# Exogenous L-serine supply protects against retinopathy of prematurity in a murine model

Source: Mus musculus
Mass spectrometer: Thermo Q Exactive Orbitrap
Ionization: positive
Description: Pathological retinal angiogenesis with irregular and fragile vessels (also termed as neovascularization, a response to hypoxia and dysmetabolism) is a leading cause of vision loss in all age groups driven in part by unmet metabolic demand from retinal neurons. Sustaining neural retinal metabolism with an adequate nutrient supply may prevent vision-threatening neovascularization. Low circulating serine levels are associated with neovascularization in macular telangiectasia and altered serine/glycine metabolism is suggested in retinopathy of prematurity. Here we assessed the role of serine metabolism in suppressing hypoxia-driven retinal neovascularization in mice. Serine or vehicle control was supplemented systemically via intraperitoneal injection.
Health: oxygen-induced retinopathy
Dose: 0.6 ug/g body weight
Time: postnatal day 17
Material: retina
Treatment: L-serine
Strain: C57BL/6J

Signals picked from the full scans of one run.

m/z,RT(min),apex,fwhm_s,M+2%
364.2682,2.78,2.6e4,14,-
488.3241,2.78,2.3e4,7,-
284.2938,2.81,2.5e5,18,-
423.0550,2.81,1.7e5,16,65
748.5253,2.81,1.5e5,40,-
460.2926,2.81,1.4e5,11,-
317.1948,2.81,1.4e5,16,-
284.1880,2.81,1.4e5,8,-
780.5520,2.81,1.4e5,12,-
390.0163,2.81,1.4e5,9,-
704.5212,2.81,1.3e5,14,-
312.3250,2.81,1.2e5,15,-
756.5521,2.81,1.2e5,15,-
584.3959,2.81,1.0e5,8,-
678.5048,2.81,9.9e4,17,-
504.3188,2.81,9.8e4,11,-
830.5669,2.81,8.9e4,12,-
468.3884,2.81,8.1e4,14,-
424.3620,2.81,7.8e4,12,-
324.3249,2.81,7.7e4,11,-
663.4523,2.81,7.6e4,11,-
336.3097,2.81,7.6e4,11,-
858.5978,2.81,7.2e4,12,-
303.0480,2.81,7.1e4,14,-
330.0592,2.81,6.3e4,11,-
431.0354,2.81,5.9e4,11,-
383.9870,2.81,5.8e4,9,-
319.2832,2.81,5.3e4,12,-
371.1001,2.81,5.2e4,12,-
363.3092,2.81,5.1e4,11,-
658.5391,2.81,4.9e4,19,-
325.0884,2.81,4.8e4,11,-
792.5858,2.81,4.7e4,8,-
728.5205,2.81,4.4e4,9,-
432.0434,2.81,4.4e4,8,-
556.4405,2.81,3.8e4,9,-
391.2830,2.81,3.5e4,11,-
592.3711,2.81,3.1e4,8,-
422.0472,2.81,2.8e4,11,-
346.0703,2.83,2.2e5,16,20
225.9473,2.83,2.0e5,8,-
435.2941,2.83,1.8e5,11,-
382.9789,2.83,1.3e5,8,-
391.0040,2.83,8.3e4,13,-
183.1738,2.83,8.2e4,21,-
343.9558,2.83,6.6e4,6,-
384.9770,2.83,6.3e4,10,-
297.0815,2.83,5.8e4,14,-
267.2098,2.83,5.0e4,11,-
282.2781,2.83,4.3e4,11,-
324.8446,2.83,3.8e4,13,-
428.0815,2.83,2.9e4,8,-
322.8464,2.83,2.7e4,24,-
332.0547,2.83,2.7e4,6,-
480.3518,2.83,2.5e4,13,-
352.3562,2.83,2.5e4,9,-
161.0956,2.86,1.6e5,15,-
281.0260,2.86,1.0e5,7,-
155.0698,2.86,8.8e4,16,-
160.0245,2.86,7.2e4,10,-
105.9535,2.86,6.4e4,73,-
346.9417,2.86,4.9e4,7,-
111.0441,2.86,3.9e4,13,-
145.0138,2.86,3.4e4,19,-
360.1062,2.86,2.8e4,7,-
284.2363,2.89,2.3e5,20,-
98.9844,2.89,2.3e5,11,-
392.2531,2.89,1.8e5,10,-
294.2054,2.89,1.4e5,10,-
281.1408,2.89,1.0e5,10,-
286.9789,2.89,9.9e4,7,-
345.0783,2.89,8.0e4,13,-
299.2571,2.89,8.0e4,11,-
124.9997,2.89,7.4e4,47,-
378.9923,2.89,7.1e4,11,-
292.1026,2.89,6.9e4,10,-
279.1581,2.89,6.6e4,11,-
267.1709,2.89,6.5e4,8,-
331.0011,2.89,4.9e4,10,-
307.1892,2.89,4.5e4,8,-
355.0379,2.89,4.4e4,7,-
318.0391,2.89,4.0e4,10,-
201.1631,2.89,3.9e4,8,-
303.2309,2.89,3.6e4,8,-
300.1829,2.89,3.2e4,7,-
121.0283,2.92,2.4e5,8,-
337.9531,2.92,2.3e5,10,-
340.9567,2.92,2.3e5,8,-
421.3161,2.92,1.8e5,10,-
327.0067,2.92,1.8e5,10,-
221.1165,2.92,1.6e5,10,-
329.0039,2.92,1.4e5,11,-
271.2257,2.92,1.4e5,10,-
235.1321,2.92,1.3e5,12,-
585.1076,2.92,1.2e5,7,-
119.9935,2.92,1.2e5,8,-
382.0159,2.92,1.2e5,13,-
340.1929,2.92,9.5e4,8,-
192.1741,2.92,8.3e4,16,-
316.0436,2.92,6.8e4,14,-
384.0114,2.92,5.6e4,13,-
219.1736,2.92,5.3e4,8,-
253.2152,2.92,5.1e4,8,-
135.1164,2.92,4.9e4,8,-
105.0336,2.92,4.9e4,7,-
300.2888,2.92,4.4e4,11,-
281.2465,2.92,2.7e4,10,-
218.9548,2.94,2.6e5,10,-
300.9253,2.94,1.8e5,8,-
300.9912,2.94,1.6e5,10,-
220.9502,2.94,1.4e5,8,-
387.1918,2.94,1.2e5,8,-
357.9549,2.94,1.2e5,7,-
339.9489,2.94,1.1e5,8,-
277.1788,2.94,1.0e5,10,-
383.0135,2.94,9.7e4,15,-
171.1374,2.94,9.4e4,10,-
217.1216,2.94,8.6e4,10,-
263.1995,2.94,7.4e4,7,-
326.1772,2.94,7.1e4,8,-
277.1271,2.94,7.1e4,7,-
119.0855,2.94,7.1e4,23,-
352.2314,2.94,7.0e4,7,-
105.0700,2.94,6.6e4,30,-
396.2578,2.94,6.3e4,8,-
258.9857,2.94,6.1e4,10,-
174.1484,2.94,5.7e4,8,-
235.1685,2.94,5.5e4,8,-
279.0610,2.94,5.2e4,7,-
279.2308,2.94,5.2e4,10,-
112.0757,2.94,5.0e4,7,-
186.1846,2.94,4.9e4,8,-
249.1840,2.94,4.8e4,8,-
147.0102,2.94,4.7e4,32,-
161.1319,2.94,4.7e4,16,-
720.5527,2.94,4.7e4,16,-
380.9877,2.94,4.1e4,10,-
264.1738,2.94,4.0e4,7,-
746.6038,2.94,3.8e4,17,-
199.1686,2.94,3.8e4,8,-
297.2414,2.94,3.5e4,10,-
156.1379,2.94,3.3e4,7,-
236.9652,2.94,3.2e4,7,-
322.0766,2.94,2.8e4,10,-
299.9176,2.97,2.3e5,10,-
193.1581,2.97,1.4e5,10,-
95.0858,2.97,1.3e5,18,-
239.1269,2.97,1.3e5,6,-
211.1686,2.97,1.1e5,6,-
163.1111,2.97,1.0e5,6,-
133.1008,2.97,8.7e4,10,-
250.1583,2.97,8.6e4,6,-
219.1374,2.97,7.8e4,6,-
187.1256,2.97,7.0e4,6,-
151.1113,2.97,7.0e4,14,-
159.0646,2.97,6.0e4,6,-
123.1167,2.97,4.8e4,10,-
214.1793,3.00,2.4e5,10,-
302.9525,3.00,2.3e5,17,-
118.0650,3.00,1.8e5,25,-
613.3506,3.00,1.8e5,8,-
163.0747,3.00,1.2e5,8,-
209.1528,3.00,1.1e5,13,-
175.1475,3.00,1.1e5,12,-
338.1407,3.00,1.0e5,13,-
239.0299,3.00,9.1e4,7,-
217.1611,3.00,8.0e4,8,-
78.3550,3.00,6.2e4,16,-
93.0702,3.00,5.7e4,22,-
500.3775,3.00,5.0e4,8,-
252.0771,3.03,1.2e5,11,-
442.3356,3.03,1.1e5,11,-
232.1362,3.03,9.5e4,11,-
123.0803,3.03,6.8e4,33,-
311.1839,3.03,6.8e4,8,-
83.3707,3.03,3.2e4,11,-
191.0429,3.05,2.6e5,10,-
115.0542,3.05,2.1e5,6,-
290.1407,3.05,2.0e5,10,-
153.0693,3.05,1.9e5,10,-
154.0771,3.05,1.8e5,10,-
149.0592,3.05,1.6e5,20,-
138.9941,3.05,1.4e5,11,-
84.6584,3.05,1.3e5,10,-
98.9998,3.05,1.3e5,8,-
143.0850,3.05,1.2e5,11,-
207.1098,3.05,1.2e5,11,-
724.5251,3.05,1.2e5,34,-
353.8261,3.05,1.1e5,11,-
367.2674,3.05,9.6e4,10,-
749.5287,3.05,9.2e4,35,-
177.0459,3.05,9.1e4,9,-
751.5442,3.05,9.0e4,24,-
440.1395,3.05,8.7e4,11,-
237.0930,3.05,8.6e4,8,-
740.5202,3.05,7.3e4,17,-
794.5575,3.05,7.1e4,47,-
115.5342,3.05,7.1e4,11,-
629.0329,3.05,6.9e4,10,-
88.4575,3.05,6.8e4,11,-
